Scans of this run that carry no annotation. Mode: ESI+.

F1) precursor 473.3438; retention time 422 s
[109.1013,14], [122.9776,22], [158.9665,11], [162.1337,10], [181.1552,16], [224.9577,11], [287.6855,14], [345.1385,10], [418.3430,11], [473.3443,100]

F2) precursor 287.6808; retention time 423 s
[104.1050,100], [112.9886,62], [130.9990,54], [133.0421,34], [139.0141,33], [149.0345,33], [184.0736,95], [186.0713,35], [188.9245,39], [236.9837,35]

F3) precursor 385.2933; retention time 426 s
[211.9753,6], [275.2130,8], [338.3440,13], [361.9208,8], [383.4142,17], [385.2927,100]

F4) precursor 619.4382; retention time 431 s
[104.1066,16], [207.1128,14], [213.1247,16], [226.1301,13], [262.9268,13], [280.8882,14], [454.8602,17], [480.2912,16], [548.4038,13], [619.4396,100]

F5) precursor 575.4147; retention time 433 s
[203.1419,13], [220.9346,11], [226.9520,15], [238.1701,13], [259.1608,13], [295.2252,14], [402.4035,19], [485.2798,14], [508.2783,12], [575.4081,100]

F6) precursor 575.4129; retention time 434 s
[129.9865,8], [158.9590,9], [220.9467,9], [236.9189,9], [362.8684,8], [479.0096,8], [514.3359,8], [522.1827,11], [573.4686,9], [575.4140,100]

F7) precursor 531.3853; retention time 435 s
[104.1061,12], [134.9986,7], [151.0363,7], [194.9383,6], [200.9547,7], [473.3002,20], [474.3016,9], [495.3588,6], [510.6189,8], [531.3848,100]

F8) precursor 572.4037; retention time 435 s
[104.1050,40], [123.0785,12], [146.9817,11], [230.9317,13], [253.1317,11], [302.2426,12], [465.2628,11], [513.3275,100], [514.3411,28], [572.4040,24]

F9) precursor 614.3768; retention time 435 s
[104.1077,28], [105.1101,18], [297.1951,18], [304.9092,21], [465.3014,21], [487.3208,51], [488.3281,27], [489.3223,17], [546.3937,100], [547.3879,31]

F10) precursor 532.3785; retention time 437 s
[104.1070,39], [146.9841,22], [194.9358,25], [240.9673,24], [395.2459,24], [420.8145,19], [443.2858,29], [473.3005,100], [474.3100,68], [530.4007,22]

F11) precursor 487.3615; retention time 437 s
[112.9897,7], [200.9469,9], [220.9348,12], [264.9503,6], [271.1771,7], [279.0432,6], [307.2000,6], [375.1205,6], [421.6805,6], [487.3593,100]

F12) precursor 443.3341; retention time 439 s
[135.0031,10], [154.0472,9], [173.0516,13], [179.0722,11], [186.9468,11], [200.8931,10], [217.0970,10], [375.2204,10], [425.2678,15], [443.3339,100]

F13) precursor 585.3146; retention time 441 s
[198.9746,100], [199.9808,12], [200.9831,11], [216.9855,21], [253.0025,11], [369.3374,10], [448.8770,11], [493.2660,30], [511.2714,14], [585.3135,87]

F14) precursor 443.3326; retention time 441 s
[165.0535,14], [175.0863,17], [241.1429,12], [319.2767,14], [338.3033,15], [356.2296,15], [367.1831,12], [373.1487,13], [395.2094,19], [443.3345,100]

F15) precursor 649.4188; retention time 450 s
[127.0330,13], [200.9522,21], [273.1301,14], [281.1711,14], [288.9124,19], [337.2793,13], [347.1947,100], [348.1898,64], [515.1744,13], [588.1437,13]

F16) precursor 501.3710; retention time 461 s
[173.0714,100], [201.0709,81], [226.9535,95], [282.9127,91], [304.9157,79], [349.3484,71], [363.2132,86], [416.2298,78], [437.2572,75], [442.2528,89]

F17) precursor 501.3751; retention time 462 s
[67.0344,23], [121.0639,20], [158.9651,27], [220.9390,13], [226.9534,21], [231.1093,19], [286.0673,17], [353.0285,18], [392.8978,16], [501.3720,100]

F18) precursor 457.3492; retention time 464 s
[139.0093,11], [141.0015,11], [152.9987,10], [201.0562,13], [222.0536,11], [223.0957,10], [242.1015,12], [331.2061,10], [371.2399,11], [457.3494,100]

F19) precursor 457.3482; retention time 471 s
[107.0886,17], [107.9676,16], [151.0511,19], [173.0729,18], [204.9333,18], [261.1419,21], [281.1819,17], [350.2015,16], [363.1418,14], [457.3486,100]

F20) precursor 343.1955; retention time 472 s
[107.0857,18], [110.9757,38], [128.0583,17], [151.0829,18], [157.0334,17], [163.0428,18], [165.0229,23], [190.1637,19], [211.0621,26], [343.1954,100]

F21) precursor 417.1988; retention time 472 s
[111.0519,19], [145.9894,18], [150.1279,24], [150.1474,15], [151.1318,15], [213.0376,16], [303.1154,16], [349.2125,100], [350.2184,35], [414.3364,17]

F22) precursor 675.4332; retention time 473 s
[209.0707,6], [264.9149,7], [327.2138,7], [349.2123,100], [349.2968,6], [350.2164,33], [351.2181,12], [373.2181,8], [454.3552,8], [523.3433,6]

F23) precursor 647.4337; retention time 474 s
[135.1166,10], [226.9534,18], [303.2261,13], [343.1936,100], [344.2015,16], [347.3134,11], [361.2072,31], [362.2117,13], [363.2098,13], [422.1427,10]

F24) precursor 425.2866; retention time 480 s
[146.1044,9], [153.0974,7], [171.0074,9], [175.1494,6], [191.0670,8], [210.9274,8], [220.9313,9], [301.1344,14], [393.2336,7], [425.2844,100]

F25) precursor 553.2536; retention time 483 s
[95.0873,17], [104.1051,35], [127.0060,14], [184.0740,14], [216.9236,19], [241.1891,13], [263.1580,16], [325.2177,16], [349.2045,16], [553.2551,100]

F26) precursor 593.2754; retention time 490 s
[115.0849,8], [226.9531,10], [243.9477,7], [251.1589,7], [301.2081,6], [521.8311,5], [533.2437,9], [591.2604,5], [591.3523,5], [593.2698,100]

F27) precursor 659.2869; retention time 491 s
[158.9640,11], [172.9518,15], [280.8839,15], [287.1659,11], [304.9083,24], [324.9056,15], [325.1317,16], [390.9479,14], [633.4250,13], [659.2901,100]

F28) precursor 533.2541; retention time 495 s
[262.9243,5], [476.2337,4], [500.2160,5], [505.2475,8], [506.2546,5], [515.2451,77], [516.2476,26], [517.2491,10], [518.2382,4], [533.2574,100]

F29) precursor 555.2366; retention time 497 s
[105.1102,7], [174.0193,8], [294.2419,5], [301.2109,100], [302.2120,21], [313.2095,6], [509.2197,9], [527.2299,6], [537.2333,14], [555.2401,16]

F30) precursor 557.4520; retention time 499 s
[263.1165,13], [292.9113,14], [301.2114,100], [302.2129,34], [351.2295,19], [371.2218,18], [388.2264,18], [423.2632,14], [501.4273,14], [517.2550,14]

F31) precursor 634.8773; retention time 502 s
[158.9602,27], [164.9254,15], [226.9488,100], [227.9556,30], [234.8851,13], [294.9370,14], [301.2111,14], [353.2602,20], [362.9350,14], [371.1707,14]

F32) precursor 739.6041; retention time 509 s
[200.9460,11], [226.9474,25], [243.9512,14], [290.0807,12], [381.2998,100], [382.3001,38], [384.3085,12], [392.3190,12], [398.8846,12], [518.8446,12]

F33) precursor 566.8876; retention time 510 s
[104.1103,16], [158.9634,40], [184.0731,12], [226.9518,100], [237.1142,14], [294.9305,12], [305.1375,14], [320.8680,13], [365.3051,14], [392.8703,12]

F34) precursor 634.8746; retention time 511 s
[153.0628,16], [158.9613,16], [226.9514,100], [227.9524,22], [233.0892,13], [294.9339,14], [298.9188,20], [301.1491,14], [301.2182,15], [353.2791,13]

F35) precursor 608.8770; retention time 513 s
[200.9521,100], [226.9597,13], [242.9393,14], [249.1483,14], [270.9707,14], [304.9056,14], [316.2301,12], [381.2976,13], [565.3762,12], [566.3704,14]

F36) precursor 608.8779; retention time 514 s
[56.9936,15], [133.0866,18], [200.9522,100], [226.9513,14], [336.9258,57], [338.9315,14], [362.9151,13], [404.9203,23], [452.2083,15], [565.3588,13]

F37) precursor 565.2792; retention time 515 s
[158.0927,8], [226.9520,29], [227.9566,8], [256.2764,10], [431.1952,8], [515.2335,9], [533.2637,11], [547.2651,14], [563.3683,8], [565.2850,100]

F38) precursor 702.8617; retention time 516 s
[226.9536,100], [227.9630,13], [275.1312,14], [294.9456,13], [362.9284,36], [379.2839,13], [435.3460,15], [508.8581,13], [665.4330,13], [682.8621,15]

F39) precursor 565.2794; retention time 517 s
[90.9758,14], [158.9682,44], [226.9497,80], [475.2481,17], [537.2739,19], [547.2776,24], [548.2569,15], [562.4076,14], [563.2622,43], [565.2742,100]

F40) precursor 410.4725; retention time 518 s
[101.9771,8], [140.9593,8], [169.0639,7], [184.9900,10], [186.2178,10], [189.0342,6], [214.2705,7], [343.1306,8], [408.4543,6], [410.4713,100]

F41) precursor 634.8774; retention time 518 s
[100.0827,19], [158.9651,27], [211.2052,18], [226.9509,100], [228.9594,22], [233.0836,16], [251.1309,18], [363.2015,17], [386.2328,17], [632.4196,16]

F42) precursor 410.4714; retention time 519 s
[91.0537,6], [97.0674,7], [186.2217,8], [205.0209,5], [208.9406,5], [223.0961,7], [270.3218,6], [293.0948,8], [321.2320,6], [410.4719,100]

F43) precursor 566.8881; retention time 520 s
[104.1063,16], [158.8487,14], [158.9627,63], [159.9693,13], [207.0950,12], [226.9495,100], [227.9527,13], [274.9552,13], [497.2950,13], [549.3207,18]

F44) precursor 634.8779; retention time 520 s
[90.9739,16], [104.0596,14], [117.0942,17], [226.9511,100], [268.1339,23], [274.9222,17], [294.9337,19], [364.9214,19], [410.8304,20], [438.2017,15]

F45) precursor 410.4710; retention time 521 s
[156.9655,8], [162.9356,5], [214.2522,8], [231.0641,7], [300.1901,10], [334.1722,6], [343.2077,5], [352.1919,7], [386.2754,8], [410.4728,100]

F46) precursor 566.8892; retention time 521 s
[158.9664,28], [199.9940,13], [226.9531,100], [227.9530,12], [228.9514,26], [294.9374,15], [329.3114,12], [365.2522,11], [564.4012,14], [565.2659,12]

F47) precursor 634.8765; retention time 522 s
[158.9602,12], [200.9548,11], [226.9529,100], [228.9696,15], [353.3097,10], [362.9283,35], [411.8842,13], [430.2851,16], [507.3492,16], [564.4717,16]

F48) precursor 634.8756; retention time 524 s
[158.9646,23], [226.9510,100], [245.9604,11], [248.1376,11], [265.9619,14], [294.9398,21], [326.8895,10], [362.9301,11], [378.8840,11], [599.4147,29]

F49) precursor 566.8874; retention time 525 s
[90.9818,18], [104.1066,15], [158.9650,47], [225.1107,13], [226.9522,100], [227.9546,13], [294.8632,16], [319.1993,15], [451.2129,15], [564.4965,13]

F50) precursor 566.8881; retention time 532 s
[158.9624,53], [159.1146,15], [182.0993,18], [189.8119,15], [221.1503,15], [226.9509,100], [261.1731,13], [437.1732,15], [454.2690,13], [532.3607,19]

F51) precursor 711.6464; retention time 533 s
[226.9465,11], [367.3167,100], [368.3196,30], [369.3265,10]

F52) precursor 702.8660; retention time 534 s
[158.9588,16], [220.7721,10], [226.9517,100], [227.0057,11], [295.9508,12], [342.8914,11], [357.2716,9], [430.9145,19], [458.9735,16], [494.2429,13]

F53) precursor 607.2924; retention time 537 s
[129.9815,14], [158.9641,19], [200.9511,100], [226.9602,28], [308.8510,12], [336.9269,23], [391.4199,14], [466.2359,20], [547.2640,26], [607.2911,61]

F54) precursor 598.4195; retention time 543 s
[109.1015,14], [176.9918,29], [195.0046,19], [200.9541,23], [226.9493,18], [475.4092,15], [555.3749,100], [556.3752,57], [595.3577,13], [598.4108,24]

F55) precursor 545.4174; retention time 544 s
[135.0040,4], [146.9771,3], [213.1075,3], [340.0383,3], [384.1365,3], [436.4805,4], [499.4563,3], [517.4329,5], [518.4157,4], [545.4188,100]

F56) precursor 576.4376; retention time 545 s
[155.0098,23], [158.9727,18], [404.4282,100], [405.4277,49], [406.4348,22], [422.4323,97], [423.4358,19], [502.3972,19], [558.4332,20], [576.4414,47]

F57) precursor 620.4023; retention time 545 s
[167.9753,20], [184.0794,17], [226.9516,22], [230.0618,19], [249.1581,17], [281.9368,21], [556.0463,16], [559.3524,27], [560.3632,27], [620.4042,100]

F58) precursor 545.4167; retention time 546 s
[173.0751,11], [212.1667,6], [271.1540,8], [274.9094,8], [363.8392,8], [386.3660,7], [529.4199,8], [542.2683,6], [543.4046,9], [545.4191,100]

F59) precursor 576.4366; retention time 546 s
[155.0111,21], [173.0184,15], [200.9532,15], [404.4259,100], [405.4266,32], [422.4347,33], [423.4321,13], [502.4017,24], [558.4243,17], [576.4402,28]

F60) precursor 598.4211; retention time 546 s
[145.9964,27], [158.9618,12], [176.9934,21], [195.0030,22], [200.9551,16], [226.9526,27], [555.3797,100], [556.3825,35], [557.3768,19], [598.4219,29]

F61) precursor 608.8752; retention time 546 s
[104.1065,9], [200.9524,100], [226.9457,16], [267.9747,10], [336.9230,15], [362.9254,8], [378.9343,8], [538.3085,8], [547.4667,9], [607.2874,11]

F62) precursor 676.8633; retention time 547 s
[118.9690,18], [132.9644,18], [158.9635,23], [200.9528,100], [336.9265,45], [362.8604,21], [404.8969,15], [404.9260,18], [472.9044,15], [515.8845,17]

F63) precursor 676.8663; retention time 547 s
[158.9665,16], [200.9537,100], [226.9477,21], [289.1548,15], [335.1394,15], [336.9282,83], [362.9229,15], [378.9012,15], [457.3861,16], [502.4636,20]

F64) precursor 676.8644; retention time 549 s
[200.9504,19], [226.9460,14], [265.9637,13], [335.1176,13], [338.3405,100], [339.3417,24], [339.7026,14], [404.2160,12], [404.9108,29], [540.8912,14]

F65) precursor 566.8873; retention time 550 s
[131.0960,9], [133.0997,9], [157.1004,16], [158.9650,52], [195.1103,10], [226.9505,100], [228.9516,9], [247.1524,10], [285.2203,13], [394.3123,9]

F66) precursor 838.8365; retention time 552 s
[226.9527,81], [294.9398,23], [362.9283,69], [393.2974,17], [411.2707,20], [413.2607,29], [430.9101,100], [498.3347,16], [498.9033,37], [566.9009,17]

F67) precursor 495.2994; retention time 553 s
[111.0982,9], [137.0601,6], [158.9642,10], [226.9498,9], [357.1521,9], [437.3376,7], [451.2687,6], [473.8109,6], [493.2183,6], [495.2978,100]

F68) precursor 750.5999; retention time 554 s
[226.9533,9], [301.1490,10], [310.9164,6], [393.2991,12], [413.2659,100], [413.3412,5], [414.2721,10], [415.2727,5], [420.8931,7], [495.3376,5]

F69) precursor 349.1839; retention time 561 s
[109.0040,9], [190.2322,5], [293.0514,11], [347.1799,19], [349.1881,100]

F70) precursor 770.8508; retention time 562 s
[158.9662,17], [226.9510,100], [294.9354,27], [321.2512,16], [362.9300,85], [368.8875,17], [430.9173,50], [479.2544,17], [566.9068,16], [761.4955,17]

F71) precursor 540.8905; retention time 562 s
[129.9890,24], [158.9679,17], [174.9554,18], [200.9512,100], [230.9260,17], [242.9490,21], [336.9290,17], [379.9278,21], [538.5594,16], [539.3495,19]

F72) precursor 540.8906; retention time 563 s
[129.9883,14], [135.0027,14], [200.9518,100], [226.9516,22], [244.9743,13], [336.9352,16], [357.8875,14], [361.2235,13], [479.0381,16], [510.3200,15]

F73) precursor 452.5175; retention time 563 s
[125.0955,14], [158.9588,9], [245.1301,15], [261.1824,10], [263.1287,12], [334.2846,12], [336.9279,13], [387.1281,11], [389.3004,14], [452.5197,100]

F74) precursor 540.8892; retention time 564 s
[158.9623,30], [180.0989,17], [200.9529,100], [200.9861,19], [203.0936,18], [310.9221,20], [336.9198,18], [343.2743,18], [475.3004,18], [537.6018,17]

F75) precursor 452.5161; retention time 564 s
[137.0549,7], [158.9558,7], [200.9538,8], [206.9147,8], [339.1386,6], [353.1751,6], [385.1774,7], [450.5021,7], [450.7556,9], [452.5184,100]

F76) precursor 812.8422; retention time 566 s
[158.9663,53], [200.9504,31], [226.9497,34], [265.9673,33], [336.9250,100], [337.9281,31], [362.9258,18], [404.9120,45], [405.9215,19], [472.9060,20]

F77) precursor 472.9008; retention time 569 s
[135.0067,13], [200.9532,100], [201.9601,9], [226.9548,17], [227.9612,9], [266.9680,9], [378.9088,13], [407.4160,11], [419.2384,10], [471.1300,11]

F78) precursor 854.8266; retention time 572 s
[226.9528,100], [294.9418,26], [315.1407,32], [336.9234,25], [378.9011,39], [405.9244,27], [430.9127,42], [447.9023,61], [514.8814,51], [582.8767,39]

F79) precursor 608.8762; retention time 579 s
[85.0893,8], [158.9576,10], [200.9517,100], [226.9557,19], [227.0260,9], [227.9626,12], [243.9394,10], [336.9288,18], [354.9662,9], [431.3935,9]

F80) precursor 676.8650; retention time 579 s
[158.9637,32], [226.9570,58], [336.9283,100], [337.9305,25], [404.9128,79], [430.9252,27], [451.2176,24], [466.5313,35], [472.9023,35], [540.8903,59]

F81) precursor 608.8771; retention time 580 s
[200.9520,100], [202.9521,8], [226.9538,25], [232.0944,10], [242.9423,8], [310.9280,13], [336.9332,11], [378.9152,8], [404.8989,8], [473.9007,9]

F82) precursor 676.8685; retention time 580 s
[200.9519,21], [201.0231,16], [226.9520,45], [336.9270,100], [401.9317,23], [404.9146,84], [430.9233,23], [472.8977,35], [540.8744,18], [541.8967,22]

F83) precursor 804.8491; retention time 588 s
[90.9760,17], [226.9512,100], [319.1442,18], [404.9508,15], [430.9081,39], [463.8961,20], [466.5387,18], [540.8882,22], [702.8691,19], [802.6364,19]

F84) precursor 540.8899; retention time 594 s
[107.9916,13], [130.1179,11], [133.0266,14], [159.0052,30], [201.0007,100], [225.0070,14], [227.0028,26], [227.0688,15], [311.1842,11], [404.2846,12]

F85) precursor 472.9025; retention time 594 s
[130.0200,10], [198.0241,11], [201.0015,100], [202.0055,17], [227.0052,12], [228.0086,10], [242.9827,9], [266.0275,12], [306.2462,10], [471.3648,9]

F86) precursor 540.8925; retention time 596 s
[130.0467,9], [159.0420,19], [201.0490,100], [209.0503,14], [226.9459,10], [227.0607,15], [271.1109,12], [337.0927,14], [447.1049,9], [527.5559,10]

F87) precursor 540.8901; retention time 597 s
[130.0489,20], [135.0702,17], [157.1758,12], [201.0495,100], [227.0609,16], [266.0944,11], [271.1071,10], [301.0561,10], [339.3053,9], [446.5192,10]

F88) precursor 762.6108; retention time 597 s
[227.0624,38], [337.0919,31], [353.0645,56], [363.1049,32], [393.4804,19], [564.8040,39], [582.8238,38], [583.8265,26], [600.8429,100], [601.8458,25]

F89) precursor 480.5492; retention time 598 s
[159.0097,86], [191.1156,92], [202.0004,93], [208.1226,98], [217.1486,80], [232.1495,100], [248.9991,71], [351.0631,71], [353.0425,80], [371.2565,80]

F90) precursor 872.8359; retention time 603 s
[226.9487,100], [228.9546,38], [362.9266,35], [430.9184,28], [445.0653,19], [463.8722,22], [472.9431,23], [498.8904,33], [702.8592,21], [770.8221,20]

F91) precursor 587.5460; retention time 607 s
[158.9615,18], [200.9535,28], [226.9488,43], [227.9496,18], [264.9335,22], [269.8638,18], [313.1084,19], [336.9311,27], [585.3490,22], [587.5487,100]

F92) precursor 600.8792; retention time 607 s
[158.9668,35], [226.9519,100], [326.8996,14], [336.9407,15], [337.9336,14], [362.9221,39], [430.9111,45], [474.9919,14], [498.8869,19], [566.8969,15]

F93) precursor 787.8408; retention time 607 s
[226.9529,100], [336.9297,16], [362.9215,17], [378.9064,30], [379.9198,19], [446.9048,29], [469.3959,17], [472.8950,18], [608.8710,16], [785.5897,19]

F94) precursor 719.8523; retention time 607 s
[158.9599,22], [184.0732,35], [200.9541,22], [226.9529,100], [294.9350,24], [362.9180,20], [379.9207,20], [430.9130,17], [446.9057,17], [449.3576,17]

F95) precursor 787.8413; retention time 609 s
[158.9642,20], [174.9538,13], [226.9526,100], [378.9029,40], [404.9171,15], [430.9161,26], [447.9070,20], [472.9055,20], [535.8785,14], [785.6428,17]

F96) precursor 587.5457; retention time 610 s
[195.0990,11], [200.9504,13], [226.9485,12], [336.9291,12], [337.9300,12], [362.9205,11], [410.0079,11], [530.4407,11], [585.4277,9], [587.5422,100]

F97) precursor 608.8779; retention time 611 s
[200.9511,67], [226.9498,67], [265.9627,27], [270.9724,20], [333.9565,15], [336.9269,100], [404.9121,49], [430.9093,16], [472.3266,15], [472.9053,30]

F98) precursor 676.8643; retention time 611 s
[158.9615,15], [189.0150,15], [200.9508,98], [226.9528,100], [243.9449,18], [265.9632,49], [266.9524,19], [336.9285,23], [339.1422,16], [362.9302,23]

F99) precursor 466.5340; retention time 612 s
[129.9873,10], [158.9654,26], [190.9241,9], [200.9494,9], [219.1012,8], [222.1400,8], [226.9460,11], [227.9528,9], [357.1318,8], [466.5329,100]

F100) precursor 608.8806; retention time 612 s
[106.9521,9], [135.9757,9], [200.9517,100], [226.9535,25], [228.9571,12], [243.9417,16], [265.9601,18], [310.8339,9], [336.9290,15], [508.8466,11]

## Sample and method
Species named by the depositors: Scleractinia
MS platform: maXis
Preparation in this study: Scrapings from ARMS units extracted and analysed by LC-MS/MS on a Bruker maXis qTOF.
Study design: Scrapings from autonomous reef monitoring structures (ARMS) deployed around Papua New Guinea along a known pH gradient were profiled by LC-MS. The study aims to relate the metabolomes of the reef communities to the pH gradient.
Method: maXis qTOF LC-MS
Setting: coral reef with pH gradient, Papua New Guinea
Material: ARMS unit scrapings
Study: Papua New Guinea pH gradient ARMS
Accession: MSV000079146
